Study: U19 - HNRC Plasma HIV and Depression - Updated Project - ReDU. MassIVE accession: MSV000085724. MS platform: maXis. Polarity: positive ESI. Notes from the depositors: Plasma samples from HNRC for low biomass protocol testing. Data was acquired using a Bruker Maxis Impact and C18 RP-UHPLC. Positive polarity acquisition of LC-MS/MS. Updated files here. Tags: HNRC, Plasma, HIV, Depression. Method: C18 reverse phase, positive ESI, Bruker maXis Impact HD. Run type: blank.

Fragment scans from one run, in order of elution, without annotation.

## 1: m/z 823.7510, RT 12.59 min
823.7455 : 100; 821.7333 : 15; 97.1019 : 7; 821.6555 : 6; 765.7126 : 5;
820.7213 : 5

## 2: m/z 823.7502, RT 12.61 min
823.7471 : 100; 821.7192 : 17; 822.2195 : 9; 737.7117 : 7; 820.7089 : 6;
123.1194 : 6; 213.0058 : 5; 195.0967 : 5

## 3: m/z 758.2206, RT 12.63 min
755.6857 : 100; 756.6888 : 68; 299.0612 : 55; 359.0296 : 42; 239.0954 : 22;
503.1097 : 22; 149.0464 : 20; 355.0729 : 20; 300.0640 : 13; 754.7024 : 13;
429.0894 : 12; 281.0531 : 12; 344.9789 : 11; 360.0269 : 11; 356.0680 : 11;
225.0407 : 10; 697.6481 : 10; 415.0394 : 10; 341.0197 : 9; 430.0906 : 9;
285.0123 : 9; 755.5896 : 8; 417.0345 : 8; 416.0338 : 7; 221.0857 : 7;
698.6458 : 6; 167.0591 : 6; 295.0994 : 5; 301.0605 : 5; 302.0637 : 5;
431.0817 : 5; 505.0978 : 5; 755.3242 : 5; 147.0654 : 5; 737.6898 : 5;
123.0432 : 4

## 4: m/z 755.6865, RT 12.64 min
755.6833 : 100; 753.6733 : 59; 359.0281 : 36; 299.0625 : 35; 167.0551 : 18;
239.0922 : 14; 225.0441 : 13; 429.0845 : 13; 281.0528 : 12; 355.0722 : 12;
503.1060 : 11; 752.6666 : 10; 415.0350 : 9; 341.0190 : 9; 697.6505 : 9;
149.0440 : 8; 123.0808 : 8; 416.0455 : 7; 543.5121 : 6; 360.0334 : 6;
430.0843 : 6; 193.0876 : 6; 342.0196 : 6; 344.9816 : 6; 221.0861 : 6;
300.0647 : 5; 211.0922 : 5; 504.1147 : 5; 285.0114 : 5; 313.1115 : 5;
737.6042 : 4; 695.6725 : 4; 295.1045 : 4; 699.6954 : 4; 737.6901 : 4;
181.0894 : 4

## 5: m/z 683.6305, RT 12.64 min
683.6297 : 100; 681.6115 : 12; 680.5848 : 7; 391.3091 : 5; 359.0274 : 4;
121.0135 : 4; 323.1421 : 3; 627.6041 : 3; 681.0076 : 3

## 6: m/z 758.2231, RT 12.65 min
299.0623 : 100; 755.6840 : 89; 756.6876 : 63; 359.0285 : 45; 281.0535 : 40;
239.0957 : 32; 355.0700 : 29; 415.0358 : 28; 167.0567 : 25; 149.0448 : 24;
300.0633 : 23; 503.1099 : 22; 429.0876 : 21; 356.0705 : 20; 754.6831 : 18;
341.0175 : 17; 221.0845 : 15; 301.0591 : 15; 225.0453 : 15; 344.9790 : 14;
430.0911 : 12; 697.6531 : 11; 282.0525 : 11; 360.0287 : 11; 158.1535 : 10;
240.0980 : 10; 504.1121 : 9; 754.6216 : 9; 285.0096 : 9; 147.0659 : 8;
313.1153 : 8; 361.0342 : 8; 342.0190 : 8; 168.0560 : 7; 667.6599 : 7;
73.0461 : 7

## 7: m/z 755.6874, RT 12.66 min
755.6891 : 100; 299.0640 : 78; 753.6717 : 62; 359.0287 : 34; 355.0726 : 24;
167.0543 : 21; 239.0957 : 21; 221.0851 : 21; 415.0368 : 20; 429.0899 : 19;
503.1070 : 18; 149.0467 : 18; 697.6576 : 15; 360.0306 : 14; 281.0497 : 14;
147.0650 : 14; 341.0187 : 14; 752.6603 : 13; 225.0454 : 13; 285.0117 : 13;
300.0614 : 11; 430.0897 : 11; 504.1119 : 10; 109.1021 : 8; 193.0871 : 8;
344.9794 : 7; 356.0777 : 7; 667.6399 : 6; 158.1503 : 5; 416.0401 : 5;
235.1285 : 5; 373.0818 : 5; 699.6617 : 4; 668.6364 : 4; 240.0904 : 4

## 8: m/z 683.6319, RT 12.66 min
683.6317 : 100; 681.5541 : 16; 681.6186 : 11; 171.0153 : 8; 407.3015 : 7;
680.6011 : 6; 153.0053 : 5; 137.0117 : 5; 680.5517 : 4

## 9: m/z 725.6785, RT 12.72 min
725.6780 : 100; 723.6577 : 22; 685.4376 : 13; 686.4371 : 4; 722.6454 : 4;
722.5900 : 3; 687.4369 : 3; 723.5668 : 3

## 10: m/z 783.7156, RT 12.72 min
783.7220 : 100; 781.7117 : 90; 780.6930 : 6; 725.6757 : 6; 123.0421 : 5;
781.5599 : 5; 124.0878 : 5; 726.6951 : 5; 729.6860 : 4

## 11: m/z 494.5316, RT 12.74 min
494.5298 : 100; 123.0457 : 8; 321.2051 : 5; 237.1165 : 5; 181.0832 : 5;
270.2819 : 5; 321.1699 : 4

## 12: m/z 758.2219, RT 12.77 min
299.0627 : 100; 755.6884 : 80; 355.0710 : 52; 359.0292 : 52; 756.6915 : 44;
239.0954 : 44; 415.0356 : 41; 429.0862 : 36; 167.0562 : 30; 149.0449 : 26;
281.0496 : 25; 225.0432 : 23; 300.0658 : 21; 221.0874 : 20; 503.1093 : 18;
301.0637 : 18; 360.0305 : 17; 341.0181 : 16; 504.1106 : 16; 361.0249 : 16;
356.0714 : 16; 147.0662 : 15; 754.6930 : 13; 285.0126 : 13; 240.1002 : 13;
416.0420 : 12; 430.0891 : 10; 344.9724 : 10; 697.6449 : 9; 431.0964 : 9;
505.1049 : 9; 241.0911 : 8; 357.0735 : 8; 417.0377 : 8; 207.0313 : 8;
419.0049 : 7

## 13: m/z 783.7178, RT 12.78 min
783.7165 : 100; 781.7085 : 72; 725.6775 : 13; 726.6933 : 6; 780.6936 : 5;
683.6558 : 4; 124.0866 : 4; 780.6519 : 3; 781.1671 : 3

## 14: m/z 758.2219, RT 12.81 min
299.0610 : 100; 755.6874 : 75; 359.0294 : 55; 756.6905 : 47; 239.0935 : 42;
167.0556 : 35; 415.0396 : 34; 355.0704 : 30; 429.0873 : 29; 503.1062 : 29;
281.0523 : 26; 300.0629 : 24; 225.0441 : 24; 301.0631 : 21; 149.0448 : 17;
417.0323 : 15; 416.0361 : 13; 360.0290 : 13; 240.0971 : 11; 341.0149 : 11;
504.1095 : 11; 344.9819 : 9; 356.0689 : 9; 754.6754 : 9; 430.0858 : 9;
221.0841 : 8; 505.1117 : 6; 362.0251 : 6; 285.0094 : 6; 758.2174 : 6;
207.0323 : 6; 73.0463 : 5; 295.1001 : 5; 697.6409 : 5; 357.0677 : 5;
543.4974 : 5

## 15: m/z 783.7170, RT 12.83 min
783.7180 : 100; 781.7042 : 89; 725.6679 : 6; 124.0848 : 5; 727.6826 : 5;
780.6814 : 4; 367.2099 : 4; 781.5490 : 4; 585.5652 : 4; 782.1437 : 4;
139.1109 : 3; 311.1509 : 3

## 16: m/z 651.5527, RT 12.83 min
651.5532 : 100; 123.0403 : 7; 649.5890 : 6; 649.4066 : 6; 649.6688 : 5;
109.1013 : 5

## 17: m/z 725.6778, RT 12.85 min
725.6789 : 100; 723.6620 : 14; 685.4451 : 6; 686.4383 : 4; 722.6494 : 3;
123.0399 : 2; 542.2698 : 2; 124.0447 : 2; 151.1475 : 2

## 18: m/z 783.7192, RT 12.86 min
781.7078 : 100; 783.7187 : 91; 725.6758 : 9; 780.6851 : 8; 124.0862 : 6;
782.1966 : 5; 726.6714 : 4

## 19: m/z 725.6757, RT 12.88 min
725.6786 : 100; 723.6576 : 13; 722.6520 : 7; 685.4380 : 6; 686.4399 : 2;
123.0424 : 2; 722.5934 : 2; 687.4478 : 2; 608.4032 : 1

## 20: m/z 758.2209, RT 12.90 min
299.0629 : 100; 359.0297 : 50; 239.0963 : 41; 355.0709 : 35; 281.0524 : 29;
167.0551 : 28; 415.0367 : 28; 755.6888 : 26; 149.0453 : 24; 225.0426 : 24;
300.0635 : 22; 503.1094 : 22; 360.0296 : 20; 429.0883 : 20; 756.6921 : 16;
416.0408 : 16; 341.0192 : 14; 361.0235 : 12; 430.0890 : 11; 344.9770 : 10;
356.0694 : 10; 301.0607 : 10; 147.0662 : 9; 221.0851 : 8; 417.0349 : 8;
240.0952 : 8; 505.1066 : 8; 504.1094 : 7; 754.6716 : 7; 73.0457 : 7;
285.0092 : 7; 283.0490 : 6; 207.0297 : 5; 282.0540 : 5; 431.0859 : 4;
223.0665 : 4

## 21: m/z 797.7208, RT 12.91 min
797.7297 : 100; 795.7178 : 82; 794.7095 : 9; 739.6932 : 8; 709.7012 : 5;
795.3881 : 5; 741.7216 : 4; 122.0964 : 4; 753.7018 : 4; 794.6337 : 3;
281.1024 : 3; 793.6970 : 3; 233.1750 : 3

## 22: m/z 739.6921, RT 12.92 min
739.6877 : 100; 737.6574 : 24; 433.2934 : 8; 682.6486 : 5; 109.1005 : 5;
681.5922 : 4; 123.1140 : 4

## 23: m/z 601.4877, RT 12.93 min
601.4865 : 100; 229.0025 : 75; 213.0076 : 52; 197.0122 : 48; 247.0135 : 39;
214.9871 : 39; 179.0019 : 34; 194.9964 : 28; 267.0906 : 24; 198.9915 : 23;
232.9966 : 20; 210.9901 : 18; 180.9806 : 15; 214.0066 : 12; 281.1062 : 12;
164.9854 : 12; 198.0138 : 11; 231.0172 : 11; 230.0015 : 11; 217.0000 : 10;
283.0861 : 10; 196.9775 : 10; 195.9967 : 8; 297.1028 : 8; 248.0128 : 7;
268.0930 : 6; 180.0016 : 6; 249.0005 : 6; 215.9866 : 6; 435.2809 : 6;
200.9896 : 6; 282.1059 : 6; 199.9928 : 5; 182.9982 : 5; 265.0713 : 4;
449.2928 : 4

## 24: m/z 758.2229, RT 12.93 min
299.0632 : 100; 359.0293 : 54; 355.0704 : 41; 239.0972 : 41; 755.6894 : 32;
415.0361 : 29; 281.0512 : 29; 225.0440 : 29; 300.0634 : 29; 167.0565 : 25;
756.6928 : 23; 429.0890 : 23; 503.1084 : 22; 149.0451 : 21; 360.0283 : 19;
356.0741 : 16; 430.0899 : 14; 416.0356 : 14; 361.0250 : 12; 504.1099 : 11;
221.0837 : 11; 301.0606 : 11; 754.6783 : 10; 282.0512 : 10; 341.0156 : 9;
147.0659 : 9; 285.0112 : 9; 505.1093 : 9; 342.0164 : 7; 344.9752 : 7;
240.0961 : 7; 226.0470 : 6; 222.0857 : 6; 207.0328 : 6; 73.0463 : 5;
417.0337 : 5

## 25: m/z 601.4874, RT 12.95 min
601.4864 : 100; 229.0024 : 80; 213.0072 : 73; 197.0115 : 66; 214.9874 : 44;
247.0134 : 41; 194.9967 : 40; 179.0021 : 37; 267.0901 : 32; 210.9916 : 31;
198.9915 : 29; 281.1068 : 28; 232.9963 : 20; 231.0150 : 19; 180.9824 : 17;
164.9858 : 17; 230.0041 : 16; 196.9779 : 14; 283.0864 : 13; 214.0075 : 12;
198.0136 : 11; 216.9989 : 9; 248.0150 : 9; 199.9922 : 8; 215.9857 : 6;
248.9996 : 6; 282.1071 : 6; 195.9976 : 6; 180.0004 : 6; 249.0812 : 6;
435.2809 : 6; 182.9956 : 5; 297.0991 : 5; 232.0160 : 5; 268.0930 : 5;
301.0975 : 5

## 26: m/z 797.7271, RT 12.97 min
797.7272 : 100; 795.7171 : 60; 794.7042 : 11; 709.6815 : 7; 740.6973 : 5;
193.0847 : 5; 739.7036 : 5; 741.7010 : 4; 737.6727 : 4; 627.6061 : 4;
585.5616 : 4; 795.5951 : 3; 668.6446 : 3; 194.0866 : 3; 533.3922 : 2;
779.6951 : 2

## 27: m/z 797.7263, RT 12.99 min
797.7313 : 100; 795.7202 : 68; 794.7053 : 10; 709.6849 : 9; 795.6294 : 7;
740.6920 : 5; 779.6851 : 4; 710.6878 : 4; 739.6564 : 4; 699.6578 : 3;
737.6865 : 3

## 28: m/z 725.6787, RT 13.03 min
725.6773 : 100; 723.6591 : 12; 685.4361 : 4; 722.6486 : 3; 123.0421 : 3;
723.5930 : 2; 686.4449 : 2; 668.6014 : 1; 722.5866 : 1; 723.4156 : 1;
723.4733 : 1; 665.6111 : 1; 179.1041 : 1

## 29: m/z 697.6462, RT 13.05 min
697.6489 : 100; 695.6297 : 33; 695.5640 : 7; 542.2656 : 6; 695.5244 : 5;
641.4846 : 5; 694.6204 : 4; 171.0130 : 4; 191.1828 : 4

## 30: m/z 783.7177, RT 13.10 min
783.7202 : 100; 781.7052 : 46; 725.6684 : 6; 782.1788 : 6; 780.7054 : 5;
216.9223 : 5; 666.5753 : 5; 726.6894 : 4

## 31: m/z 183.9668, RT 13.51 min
97.9682 : 100; 113.9634 : 92; 72.9369 : 35; 131.9749 : 25; 136.9533 : 25;
118.9418 : 23; 116.9710 : 19; 100.9307 : 19; 141.9570 : 14; 148.9724 : 14;
74.9526 : 13; 84.9594 : 13; 90.9469 : 11; 130.9665 : 9; 89.9390 : 8;
98.9630 : 8; 90.9038 : 7; 128.9386 : 7; 71.9294 : 7; 112.9557 : 7;
159.9734 : 7; 70.9413 : 6; 99.9330 : 6; 140.9525 : 6; 150.9583 : 6;
116.9451 : 6; 70.9575 : 5; 123.0797 : 5; 108.9601 : 5; 79.0551 : 5;
126.9641 : 5; 114.9611 : 5; 111.9705 : 5; 140.1068 : 5; 67.9359 : 4;
88.9306 : 4

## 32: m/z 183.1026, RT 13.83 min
97.9686 : 100; 113.9634 : 64; 131.9747 : 46; 141.9573 : 23; 72.9363 : 23;
116.9730 : 22; 148.9775 : 18; 130.9657 : 16; 136.9543 : 15; 123.0808 : 14;
100.9325 : 14; 159.9696 : 14; 84.9579 : 11; 118.9441 : 10; 115.9785 : 9;
88.9323 : 9; 90.9467 : 8; 174.9878 : 8; 114.9641 : 7; 149.9825 : 7;
111.9658 : 7; 98.9715 : 6; 154.9626 : 6; 112.9589 : 6; 158.9675 : 5;
90.9013 : 5; 128.9505 : 5; 123.0546 : 5; 137.0956 : 5; 121.0759 : 5;
123.1160 : 5; 120.9582 : 4; 92.9012 : 4; 102.9498 : 4; 108.9585 : 4;
128.9359 : 4
